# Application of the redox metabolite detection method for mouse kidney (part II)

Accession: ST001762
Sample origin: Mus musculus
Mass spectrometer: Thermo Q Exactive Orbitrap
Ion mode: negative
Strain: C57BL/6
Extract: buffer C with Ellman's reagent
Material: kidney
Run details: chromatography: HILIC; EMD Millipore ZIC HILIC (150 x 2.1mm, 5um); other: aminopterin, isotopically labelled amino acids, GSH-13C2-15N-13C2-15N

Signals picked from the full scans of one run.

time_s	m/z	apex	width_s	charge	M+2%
734	253.944	2.5e5	28	1	2
734	78.959	2.5e5	17	-	-
734	98.991	2.4e5	9	-	-
734	167.989	2.2e5	20	-	-
734	261.150	2.1e5	18	-	-
734	383.986	1.7e5	6	-	-
734	581.948	1.6e5	6	-	-
734	229.958	1.5e5	6	-	-
734	220.972	1.4e5	6	1	-
734	357.083	1.2e5	11	-	-
736	230.530	1.3e6	13	1	-
736	462.067	1.2e6	13	1	10
736	198.060	4.3e5	22	-	-
736	318.512	2.4e5	7	-	-
736	281.969	2.0e5	15	-	-
736	254.982	1.9e5	6	-	-
736	257.982	1.8e5	6	-	-
736	484.049	1.7e5	11	1	-
736	286.934	1.7e5	27	-	-
736	249.150	1.6e5	6	1	-
736	339.928	1.4e5	14	-	-
736	307.151	1.4e5	9	-	-
737	369.000	2.8e5	21	1	-
738	604.070	4.9e5	13	1	-
738	154.015	4.6e5	24	-	-
738	409.174	2.2e5	9	-	-
738	372.971	1.3e5	7	-	-
738	221.964	1.2e5	7	-	-
740	235.942	2.1e5	5	-	-
740	437.906	1.1e5	7	-	-
742	259.961	4.0e5	27	-	-
742	404.132	3.3e5	12	1	-
742	281.249	2.8e5	5	1	-
742	640.143	2.4e5	12	1	-
742	161.009	2.3e5	17	-	-
742	427.184	2.3e5	14	1	-
742	87.009	2.2e5	9	-	-
742	325.933	1.9e5	7	-	-
742	121.041	1.8e5	15	-	-
742	99.009	1.4e5	174	-	-
742	193.024	1.3e5	7	-	-
742	279.233	1.1e5	7	-	-
742	220.972	1.0e5	5	-	-
745	135.971	2.8e5	103	-	-
745	399.011	1.1e5	18	-	-
747	117.019	8.2e5	17	-	-
747	625.189	4.2e5	15	1	6
747	96.977	1.7e5	17	-	-
747	227.202	1.6e5	104	-	-
747	740.191	1.2e5	7	-	-
747	263.041	1.1e5	29	-	-
747	145.051	9.8e4	37	-	-
749	197.997	4.8e5	7	-	-
749	364.991	3.8e5	4	1	6
749	257.982	1.5e5	4	-	-
751	75.009	1.5e5	98	-	-
753	93.035	1.5e5	436	-	-
753	192.920	1.1e5	142	-	-
753	118.952	9.5e4	116	-	-
755	100.986	9.2e5	238	-	-
755	116.983	7.5e5	11	-	-
755	90.971	5.7e5	181	-	-
755	229.959	3.9e5	33	1	-
755	78.959	2.4e5	7	-	-
755	168.991	2.0e5	20	-	-
758	96.970	1.2e6	9	-	-
758	364.992	5.8e5	4	1	7
758	154.015	3.1e5	31	1	-
758	133.014	2.1e5	41	-	-
758	125.024	2.0e5	26	-	-
758	257.982	1.8e5	4	-	-
758	116.960	1.7e5	136	-	-
758	171.007	1.0e5	15	-	-
760	172.025	2.6e5	26	-	-
760	87.009	2.3e5	108	-	-
762	85.030	5.3e5	20	-	-
762	88.004	1.3e5	439	-	-
764	116.983	1.2e6	11	1	-
764	143.108	6.3e5	48	-	-
764	341.060	5.6e5	14	1	-
764	78.959	2.0e5	13	-	-
764	96.977	1.9e5	52	-	-
765	698.990	1.2e5	14	-	-
765	638.962	1.0e5	17	1	19
766	601.010	1.1e6	15	1	5
766	289.010	5.4e5	13	1	-
766	261.007	3.3e5	22	-	-
766	323.029	2.2e5	14	1	-
766	113.024	2.0e5	24	-	-
766	200.994	1.3e5	13	-	-
766	644.976	1.2e5	16	-	-
766	249.145	1.1e5	14	-	-
768	622.994	4.7e5	15	1	-
768	616.979	1.2e5	15	-	-
769	402.996	3.8e5	14	1	-
769	115.076	3.8e5	26	-	-
769	361.042	3.1e5	12	-	-
769	165.041	2.9e5	92	-	-
769	209.030	2.4e5	26	-	-
769	115.004	1.7e5	66	-	-
769	313.004	1.4e5	31	-	-
769	595.994	1.3e5	19	1	-
769	612.003	1.2e5	11	-	-
769	233.030	1.2e5	10	-	-
769	240.871	1.1e5	25	-	-
769	720.972	1.1e5	15	-	-
769	359.990	1.1e5	12	-	-
769	294.994	1.1e5	16	-	-
769	386.034	1.0e5	12	-	-
771	347.026	7.4e5	12	1	2
771	364.992	5.6e5	5	-	-
771	152.989	1.9e5	11	-	-
771	257.982	1.9e5	7	-	-
771	174.947	1.4e5	65	-	-
771	132.030	1.1e5	74	-	-
777	189.004	1.0e6	17	1	-
777	90.971	5.6e5	15	-	-
777	231.992	1.9e5	24	1	-
777	146.046	1.2e5	92	-	-
779	394.966	4.7e5	6	1	-
779	187.966	2.7e5	22	-	-
779	145.014	2.7e5	110	-	-
779	131.083	1.2e5	22	-	-
779	124.007	1.0e5	42	-	-
784	90.971	5.1e5	9	-	-
784	345.215	1.3e5	19	-	-
786	147.030	5.1e5	15	-	-
793	116.929	6.7e5	26	-	-
793	122.968	3.4e5	59	-	-
795	115.076	3.4e5	13	-	-
796	258.921	1.2e5	262	-	-
797	129.019	5.4e5	13	-	-
797	158.944	1.7e5	141	-	-
797	135.945	9.9e4	111	-	-
797	231.948	9.7e4	21	-	-
804	140.978	2.3e5	72	-	-
806	90.971	5.2e5	7	-	-
806	96.977	1.8e5	15	-	-
806	237.124	1.6e5	130	-	-
807	258.992	1.5e5	25	1	-
808	129.019	5.3e5	13	-	-
808	147.030	4.2e5	51	-	-
810	122.968	3.5e5	22	-	-
810	173.958	2.2e5	80	-	-
810	78.959	1.1e5	11	-	-
812	100.986	7.5e5	9	-	-
812	224.916	1.5e5	104	-	-
813	394.966	1.9e5	4	1	-
817	76.970	3.7e5	228	-	-
819	116.929	1.2e6	17	-	-
819	143.108	6.2e5	31	-	-
821	323.146	6.9e5	20	1	-
821	129.019	5.3e5	9	-	-
821	345.128	1.3e5	17	1	-
821	485.199	1.0e5	16	-	-
823	90.971	5.4e5	9	-	-
823	96.977	1.8e5	9	-	-
823	174.955	1.6e5	79	-	-
825	213.982	3.4e5	34	-	-
828	154.015	9.9e4	64	-	-
836	90.971	5.3e5	10	-	-
836	154.947	3.3e5	79	-	-
836	96.977	1.7e5	12	-	-
836	298.914	9.4e4	113	-	-
838	232.925	2.6e5	72	-	-
842	129.019	4.6e5	73	-	-
842	293.176	3.1e5	321	-	-
842	394.966	1.0e5	4	-	-
844	213.999	3.4e5	71	-	-
845	313.186	1.5e5	17	1	-
845	185.091	1.6e5	22	-	-
845	134.047	1.5e5	398	-	-
847	143.108	6.6e5	9	-	-
847	117.929	5.3e5	6	-	-
847	122.968	4.3e5	33	-	-
850	115.076	4.2e5	74	-	-
850	138.020	9.8e4	160	-	-
851	91.022	5.2e5	92	-	-
851	95.980	2.5e5	43	-	-
851	75.009	1.2e5	47	-	-
857	117.929	1.1e6	6	-	-
860	135.971	2.4e5	157	-	-
865	100.986	8.5e5	50	-	-
865	84.009	7.0e5	9	-	-
865	118.927	3.3e5	157	-	-
865	316.890	2.2e5	57	-	-
865	143.916	1.9e5	129	-	-
865	234.872	1.0e5	19	-	-
866	117.929	1.3e6	9	-	-
866	96.970	4.8e5	78	-	-
866	196.903	3.5e5	157	-	-
866	96.977	1.6e5	7	-	-
869	178.903	1.3e5	150	-	-
869	138.942	9.4e4	28	-	-
871	117.929	1.2e6	4	1	-
871	90.971	6.1e5	22	-	-
872	192.911	4.5e5	165	-	-
874	114.934	4.7e5	6	-	-
874	89.024	3.2e5	150	-	-
874	290.945	1.8e5	73	1	-
874	143.071	1.0e5	194	-	-
875	381.970	1.2e5	28	1	-
877	205.160	9.5e4	312	-	-
878	117.929	1.2e6	10	-	-
880	114.934	5.5e5	54	-	-
880	96.977	1.8e5	16	-	-
881	273.883	3.2e5	125	1	-
881	229.062	1.0e5	22	-	-
883	195.086	5.7e5	24	1	-
883	213.982	3.2e5	34	-	-
883	94.993	3.1e5	104	-	-
884	90.971	6.0e5	7	-	-
884	153.997	2.8e5	31	-	-
884	95.980	2.6e5	374	-	-
884	183.113	2.2e5	24	-	-
884	156.921	1.0e5	172	-	-
886	131.083	3.7e5	21	-	-
886	235.079	2.1e5	26	-	-
889	117.929	1.2e6	9	-	-
889	411.964	4.1e5	24	-	-
889	378.988	2.3e5	18	1	-
889	154.947	1.8e5	58	-	-
889	412.955	1.8e5	25	-	-
889	301.051	1.5e5	25	-	-
892	90.971	5.3e5	6	-	-
893	100.986	7.6e5	7	-	-
893	240.871	1.4e5	125	-	-
895	96.977	1.7e5	7	-	-
896	238.870	1.0e5	55	-	-
898	151.040	2.1e5	244	-	-
902	350.861	1.7e5	159	-	-
907	90.971	5.5e5	10	-	-
909	121.029	4.5e5	237	-	-
911	143.108	6.8e5	19	-	-
911	138.911	1.8e5	121	-	-
912	100.986	8.0e5	22	-	-
912	96.977	1.6e5	22	-	-
914	274.880	1.4e5	75	-	-
914	105.936	1.3e5	132	-	-
915	90.971	5.6e5	9	-	-
918	75.009	1.1e5	37	-	-
920	90.971	5.6e5	10	-	-
923	84.009	7.4e5	4	1	-
923	198.954	1.4e5	352	-	-
923	85.030	1.0e5	277	-	-
926	143.108	6.0e5	9	-	-
926	204.913	1.6e5	379	-	-
927	84.009	6.0e5	15	-	-
929	122.968	5.2e5	106	-	-
930	96.977	1.7e5	37	-	-
933	117.929	9.6e5	9	-	-
933	96.970	3.5e5	67	-	-
936	91.022	4.9e5	21	-	-
938	143.108	6.4e5	7	-	-
938	94.993	4.1e5	55	-	-
942	117.929	1.0e6	15	-	-
944	143.108	6.0e5	6	-	-
945	100.986	7.7e5	12	-	-
947	90.971	5.7e5	13	-	-
947	156.943	5.3e5	380	-	-
948	220.936	9.4e4	4	-	-
950	222.915	4.2e5	376	-	-
954	100.986	7.6e5	13	-	-
968	143.108	6.3e5	6	-	-
968	166.054	1.5e5	425	-	-
971	84.009	7.4e5	21	-	-
971	90.971	6.2e5	22	-	-
974	96.977	1.5e5	16	-	-
975	91.022	5.0e5	70	-	-
978	90.971	5.2e5	6	-	-
980	117.929	8.5e5	6	-	-
980	94.993	4.8e5	48	-	-
981	84.009	6.6e5	22	-	-
987	143.108	5.9e5	21	-	-
998	143.108	6.4e5	7	-	-
999	96.970	3.0e5	138	-	-
1002	90.971	5.8e5	19	-	-
1005	122.968	4.5e5	46	-	-
1008	117.929	6.7e5	4	-	-
1010	84.009	6.6e5	9	-	-
1010	143.108	6.0e5	9	-	-
1010	94.993	5.6e5	9	-	-
1013	73.030	2.2e5	49	-	-
1022	96.977	1.5e5	61	-	-
1023	94.993	6.3e5	12	-	-
1026	147.030	1.4e5	162	-	-
1029	94.993	5.8e5	7	-	-
1029	154.947	1.0e5	63	-	-
1034	100.986	7.6e5	24	-	-
1034	143.108	6.0e5	22	-	-
1034	91.022	4.8e5	28	-	-
1037	94.993	6.4e5	6	-	-
1038	100.986	7.6e5	13	-	-
1041	90.971	5.2e5	7	-	-
1047	94.993	6.5e5	12	-	-
1047	84.009	6.0e5	10	-	-
1049	90.971	5.3e5	9	-	-
1052	89.024	3.1e5	79	-	-
1056	84.009	5.9e5	9	-	-
1059	94.993	6.8e5	7	-	-
1061	91.022	5.0e5	27	-	-
1062	143.108	6.0e5	22	-	-
1064	117.929	6.0e5	10	-	-
1064	84.009	5.3e5	12	-	-
1065	151.040	2.2e5	117	-	-
1067	156.908	1.8e5	45	-	-
1070	94.993	7.0e5	7	-	-
1071	314.886	2.5e5	186	-	-
1073	328.925	4.7e5	207	-	-
1073	332.897	9.9e4	100	-	-
1077	354.879	1.7e5	189	-	-
1082	250.948	4.7e5	197	-	-
1085	406.903	2.2e5	201	-	-
1085	96.977	1.5e5	15	-	-
1086	84.009	5.8e5	22	1	-
1086	120.972	2.8e5	126	-	-
1086	154.960	1.6e5	145	-	-
1089	94.993	7.6e5	21	-	-
1089	143.108	6.1e5	15	-	-
1091	122.968	4.6e5	16	-	-
1092	116.960	1.1e5	103	-	-
1094	100.986	8.1e5	8	-	-
1098	94.993	8.0e5	13	-	-
1098	73.029	2.3e5	93	-	-
1098	96.977	1.3e5	24	-	-
1100	90.971	5.4e5	6	-	-
1101	172.970	4.1e5	169	-	-
1109	143.108	6.2e5	10	-	-
1112	100.986	9.2e5	12	-	-
1112	94.993	7.8e5	9	-	-
1113	90.971	4.9e5	9	-	-
1118	146.966	1.5e5	19	-	-
1121	100.986	9.1e5	9	-	-
1121	140.978	2.8e5	287	-	-
1122	90.971	5.2e5	12	-	-
1124	84.009	7.3e5	12	-	-
1124	122.968	5.7e5	33	-	-
1124	276.901	9.7e4	42	-	-
1125	143.108	6.1e5	16	-	-
1128	122.968	6.4e5	10	-	-
1128	254.919	3.3e5	172	-	-
1128	376.861	1.4e5	83	1	22
1130	94.993	9.0e5	9	-	-
1130	91.022	4.8e5	57	-	-
1130	96.977	1.3e5	19	-	-
1131	143.108	5.9e5	19	-	-
1131	117.929	4.3e5	37	-	-
1133	84.009	6.7e5	7	-	-
1140	194.952	2.1e5	123	-	-
1140	262.907	2.1e5	260	-	-
1143	84.009	5.8e5	12	-	-
1145	294.912	1.3e5	57	-	-
1145	316.894	1.2e5	15	-	-
1148	94.993	8.2e5	10	-	-
1148	140.978	5.5e5	21	-	-
1148	244.906	1.2e5	30	-	-
1148	310.878	1.1e5	34	-	-
1149	328.879	2.0e5	36	-	-
1149	146.966	2.8e5	31	-	-
1149	394.851	1.8e5	13	1	22
1151	234.945	1.4e5	33	-	-
1151	434.843	1.3e5	16	1	-
1152	94.993	8.0e5	97	-	-
1154	291.895	2.0e5	12	-	-
1154	306.922	1.4e5	46	-	-
1154	311.891	1.3e5	19	-	-
1155	364.874	2.2e5	9	-	-
1155	397.860	1.7e5	16	-	-
1155	450.842	1.3e5	18	1	35
1155	478.858	1.1e5	16	-	-
1157	384.876	1.1e5	3	-	-
1157	500.815	9.8e4	12	-	-
1158	576.803	9.4e4	15	1	-
1158	344.877	2.3e5	12	-	-
1158	523.820	1.2e5	9	-	-
1158	503.824	9.7e4	12	-	-
1160	101.981	1.4e5	61	-	-
1160	556.807	1.1e5	9	-	-
1160	386.881	1.0e5	21	-	-
1161	372.894	1.5e5	36	-	-
1163	115.040	1.9e5	485	-	-
1163	417.856	1.7e5	7	-	-
1163	438.865	1.3e5	4	-	-
1163	682.771	1.2e5	9	-	-
1163	333.899	1.1e5	9	-	-
1163	439.863	9.7e4	13	-	-
1164	368.384	1.8e5	15	-	-
1164	133.087	9.4e4	232	-	-
1166	89.024	3.3e5	90	-	-
1166	314.900	1.9e5	22	-	-
1166	558.818	1.1e5	9	-	-
1166	109.041	1.0e5	7	-	-
1166	110.025	1.0e5	139	-	-
1167	348.388	2.0e5	25	-	-
1167	718.764	8.9e5	39	-	-
1167	579.811	6.3e5	6	1	-
1167	950.691	3.5e5	30	-	-
1167	368.884	1.3e5	9	-	-
1167	944.026	1.2e5	6	-	-
1167	332.901	1.0e5	12	-	-
